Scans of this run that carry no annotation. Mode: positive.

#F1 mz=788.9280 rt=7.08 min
strong, > 15 %:
186.0778, 185.0761, 184.0728
weak, ≤ 15 %:
786.0720, 124.9999

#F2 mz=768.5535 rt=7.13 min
strong, > 15 %:
768.5628, 627.5323
weak, ≤ 15 %:
341.3043, 184.0729

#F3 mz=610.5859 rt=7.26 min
strong, > 15 %:
610.5861, 575.4931, 59.0621
weak, ≤ 15 %:
608.6308, 593.5080, 592.5740, 574.4891, 552.5341, 534.5231, 355.0725, 339.2820, 338.2764, 337.2732, 313.2629, 312.2615, 311.2582, 264.2697

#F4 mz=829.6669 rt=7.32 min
strong, > 15 %:
829.6702, 771.6045, 184.0728
weak, ≤ 15 %:
813.6165, 812.6144, 811.6664, 770.6183, 769.5880, 185.0753

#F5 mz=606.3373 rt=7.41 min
strong, > 15 %:
550.2547, 336.1815, 335.1782, 280.1189, 279.1154, 272.2096, 271.2073, 224.0556, 223.0529
weak, ≤ 15 %:
604.3808, 494.1906, 493.1873, 438.1297, 362.0990, 361.0959, 344.0898, 343.0871, 298.1290, 297.1258, 244.1788, 242.0656, 241.0629, 216.1464, 215.1437, 214.1687, 213.1647, 159.0822, 57.0733

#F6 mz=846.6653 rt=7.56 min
strong, > 15 %:
846.6616, 788.6140
weak, ≤ 15 %:
184.0734

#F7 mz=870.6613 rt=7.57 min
strong, > 15 %:
870.6635, 812.6198
weak, ≤ 15 %:
184.0727

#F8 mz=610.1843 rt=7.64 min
strong, > 15 %:
610.1821, 575.5013, 355.0696, 339.2890
weak, ≤ 15 %:
593.5063, 489.0571, 415.0349, 400.9855, 371.1021, 337.2738, 313.2738, 311.2577, 299.0663, 285.0092, 281.0510, 266.9982, 239.0979, 221.0838

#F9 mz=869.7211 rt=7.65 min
strong, > 15 %:
869.7158, 811.6631
weak, ≤ 15 %:
184.0736

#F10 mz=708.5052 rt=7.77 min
strong, > 15 %:
708.5099, 667.2333, 663.4526, 607.3865, 551.3260, 495.2655
weak, ≤ 15 %:
439.1990

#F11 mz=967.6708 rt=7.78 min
strong, > 15 %:
967.6783, 773.6500, 184.0732
weak, ≤ 15 %:
772.6126

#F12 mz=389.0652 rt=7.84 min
strong, > 15 %:
371.0543, 195.0363, 116.9684
weak, ≤ 15 %:
389.0645

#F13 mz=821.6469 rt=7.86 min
strong, > 15 %:
821.6435, 762.5735
weak, ≤ 15 %:
813.6824, 763.5982, 638.5817, 616.5973, 184.0737

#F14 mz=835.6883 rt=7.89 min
strong, > 15 %:
776.5904, 652.5980

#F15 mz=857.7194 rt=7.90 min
strong, > 15 %:
799.6616
weak, ≤ 15 %:
184.0730

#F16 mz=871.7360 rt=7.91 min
strong, > 15 %:
813.6814
weak, ≤ 15 %:
871.7324, 184.0733

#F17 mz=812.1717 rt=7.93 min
strong, > 15 %:
812.1613, 810.6469, 809.6492, 793.6715, 788.6710, 787.6651, 776.5856, 750.5723, 631.6157, 184.0737
weak, ≤ 15 %:
810.5818, 788.6122, 777.5880, 752.5780, 751.5777, 653.5953, 652.5931, 630.6175, 628.5907, 627.5788, 626.5870, 613.6090, 265.2712, 264.2687, 185.0791

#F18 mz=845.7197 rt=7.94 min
strong, > 15 %:
845.7144, 787.6651, 184.0736
weak, ≤ 15 %:
787.5931

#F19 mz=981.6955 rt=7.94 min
strong, > 15 %:
981.6953, 787.6664
weak, ≤ 15 %:
184.0732

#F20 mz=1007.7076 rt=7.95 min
strong, > 15 %:
1007.7076, 813.6810
weak, ≤ 15 %:
184.0735

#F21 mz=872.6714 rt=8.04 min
strong, > 15 %:
814.6835
weak, ≤ 15 %:
813.6826, 813.5696, 184.0733

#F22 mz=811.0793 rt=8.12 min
strong, > 15 %:
792.6634, 751.5768, 630.6143, 627.5858, 262.2518, 184.0743
weak, ≤ 15 %:
793.6727, 788.6191, 786.5980, 750.5864, 750.5588, 648.6262, 627.5395, 626.5795, 614.6199, 612.6061, 600.5979, 264.2683

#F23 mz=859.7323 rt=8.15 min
strong, > 15 %:
859.7298, 801.6797, 184.0730

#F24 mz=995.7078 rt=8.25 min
strong, > 15 %:
995.7069, 801.6790
weak, ≤ 15 %:
184.0732

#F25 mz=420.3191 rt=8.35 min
strong, > 15 %:
420.3199, 411.3175, 403.2376, 385.3443, 325.0395, 185.0816
weak, ≤ 15 %:
411.2917, 403.3183, 403.1478, 385.2647, 367.3334, 361.2167, 329.1640, 313.0155, 313.0012, 297.0088, 273.1046, 268.9715, 259.1600, 252.9828, 247.2491, 217.0318, 213.0759, 162.9510, 157.0134, 139.0016, 129.0179, 59.0639

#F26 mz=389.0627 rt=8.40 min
strong, > 15 %:
371.0534, 195.0361, 116.9686
weak, ≤ 15 %:
389.0654, 134.9782

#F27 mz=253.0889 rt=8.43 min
strong, > 15 %:
195.0361, 116.9680, 59.0635
weak, ≤ 15 %:
253.0911, 134.9786

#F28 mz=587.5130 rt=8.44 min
strong, > 15 %:
587.5181, 59.0618
weak, ≤ 15 %:
195.0365, 87.0454

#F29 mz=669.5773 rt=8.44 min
strong, > 15 %:
669.5715
weak, ≤ 15 %:
195.0372, 59.0627

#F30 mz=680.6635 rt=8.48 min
strong, > 15 %:
680.6609, 663.4570
weak, ≤ 15 %:
678.4960, 678.4347, 662.6443, 622.6022, 617.6024, 607.3889, 604.6147, 604.5952, 551.3246, 495.2666, 439.2076, 264.2655, 59.0625

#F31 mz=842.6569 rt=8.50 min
strong, > 15 %:
824.6918, 784.5826, 195.0355, 184.0725
weak, ≤ 15 %:
662.6424, 644.6339, 630.6146, 185.0763, 116.9675

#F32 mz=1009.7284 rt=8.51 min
strong, > 15 %:
1009.7261, 815.6952
weak, ≤ 15 %:
184.0732

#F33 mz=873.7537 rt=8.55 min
strong, > 15 %:
815.6968
weak, ≤ 15 %:
873.7476, 184.0725

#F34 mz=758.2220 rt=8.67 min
strong, > 15 %:
758.2169
weak, ≤ 15 %:
741.1901, 503.1056, 429.0870, 415.0360, 359.0285, 355.0669, 344.9799, 341.0195, 326.9668, 324.9836, 299.0606, 295.1021, 281.0506, 266.9993, 225.0415, 221.0850, 207.0296, 184.0730, 149.0461, 147.0654

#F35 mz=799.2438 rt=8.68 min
strong, > 15 %:
799.2429, 411.0455, 217.0168
weak, ≤ 15 %:
782.5558, 781.0718, 760.5757, 759.5744, 605.0797, 587.0591, 393.0327, 184.0710, 59.0637

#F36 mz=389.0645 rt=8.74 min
strong, > 15 %:
371.0539, 195.0358, 116.9681
weak, ≤ 15 %:
389.0651, 134.9787

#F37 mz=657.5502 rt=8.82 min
strong, > 15 %:
552.5052, 524.4724, 523.4786, 440.3855, 412.3515, 411.3556, 384.3204, 383.3162
weak, ≤ 15 %:
640.4100, 622.4216, 592.3564, 551.5028, 496.4474, 468.4113, 467.4062, 448.9927, 439.3788, 384.3509, 355.2872, 309.0443, 71.0906, 59.0631

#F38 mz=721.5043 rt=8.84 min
strong, > 15 %:
721.5103
weak, ≤ 15 %:
719.4030, 704.5939, 580.5338, 455.7601, 370.3636, 348.2930, 229.1946, 195.0438, 184.0818, 59.0632

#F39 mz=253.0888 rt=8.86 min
strong, > 15 %:
195.0365, 116.9683, 59.0635
weak, ≤ 15 %:
253.0898, 134.9796

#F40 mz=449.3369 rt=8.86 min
strong, > 15 %:
449.3373, 195.0371, 116.9658, 59.0636
weak, ≤ 15 %:
431.0417, 419.3157, 372.9677, 255.0115, 254.9987

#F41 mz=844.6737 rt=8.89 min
strong, > 15 %:
844.6698, 195.0361
weak, ≤ 15 %:
786.5964, 785.5331, 632.6196, 184.0737, 116.9660

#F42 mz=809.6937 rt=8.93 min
strong, > 15 %:
750.5715, 750.5136, 749.6128, 626.5803, 626.5165, 184.0734
weak, ≤ 15 %:
807.0087, 792.6814, 780.5516, 751.5828, 750.7604, 748.6362, 748.6059, 747.5504, 672.6201, 626.6194, 626.5588, 604.5309, 564.4727, 563.4691, 536.4316, 522.4449, 510.4243, 451.3611, 433.3464, 432.3520, 185.0786, 59.0647

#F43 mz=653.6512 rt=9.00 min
strong, > 15 %:
653.6548, 635.6395, 265.2726
weak, ≤ 15 %:
634.6373, 633.6272, 617.6489, 617.6262, 608.6306, 605.6224, 283.2818, 267.2799, 266.2740, 264.2695

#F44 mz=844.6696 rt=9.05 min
strong, > 15 %:
844.6752, 786.6009, 195.0356
weak, ≤ 15 %:
632.6309, 184.0733, 116.9678

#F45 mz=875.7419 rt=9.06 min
strong, > 15 %:
875.7377
weak, ≤ 15 %:
840.7101, 840.5026, 817.7225, 817.6946, 817.6671, 817.6455, 816.6087, 816.5757, 701.5654, 687.6746, 602.5303, 578.5167, 195.0422, 185.0766, 184.0725, 59.0727, 59.0629

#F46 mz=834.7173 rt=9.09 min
strong, > 15 %:
834.7114, 563.4670, 535.4354
weak, ≤ 15 %:
831.8891, 817.6954, 817.6593, 776.6049, 775.5709, 775.5202, 709.3701, 683.5876, 651.5220, 597.4879, 591.4996, 589.4753, 575.4974, 561.4532, 549.4846, 547.4666, 537.4479, 521.4537, 417.0279, 357.0691, 356.0705, 355.0688, 282.0494, 281.0460, 184.0717

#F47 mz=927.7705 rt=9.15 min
strong, > 15 %:
927.7747
weak, ≤ 15 %:
869.7211, 868.6473, 733.5580, 184.0724, 59.0627

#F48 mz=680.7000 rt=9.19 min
strong, > 15 %:
680.6992, 663.4513, 607.3903, 551.3275, 495.2653, 369.3506
weak, ≤ 15 %:
662.6605, 645.5628, 439.2012, 59.0626

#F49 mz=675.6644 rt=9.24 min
strong, > 15 %:
640.6272, 360.3524
weak, ≤ 15 %:
675.6654

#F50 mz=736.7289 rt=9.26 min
strong, > 15 %:
736.7213, 575.5057, 547.4747, 521.4587, 519.4414, 493.4253, 491.4090, 465.3928, 439.3834
weak, ≤ 15 %:
719.6116, 719.4995, 701.5638, 683.5682, 629.2723, 549.4860, 463.3731, 449.3023, 439.3616, 437.3719, 437.3528, 370.3472, 369.3567, 135.1193

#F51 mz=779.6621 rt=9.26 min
strong, > 15 %:
779.6603, 762.6411, 744.6204, 732.6172, 474.3296
weak, ≤ 15 %:
762.6596, 762.5817, 749.6607, 726.6284, 697.6052, 697.5776, 578.5165, 492.3390, 479.2936, 253.0338, 238.0421, 237.0382, 221.0456, 209.0153, 59.0624

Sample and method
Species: Homo sapiens
Method: positive mode
Material: serum
Clinical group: stopped therapy within 6 months due to arthralgia
Treatment: aromatase inhibitor therapy
Time: 3 months
Dataset: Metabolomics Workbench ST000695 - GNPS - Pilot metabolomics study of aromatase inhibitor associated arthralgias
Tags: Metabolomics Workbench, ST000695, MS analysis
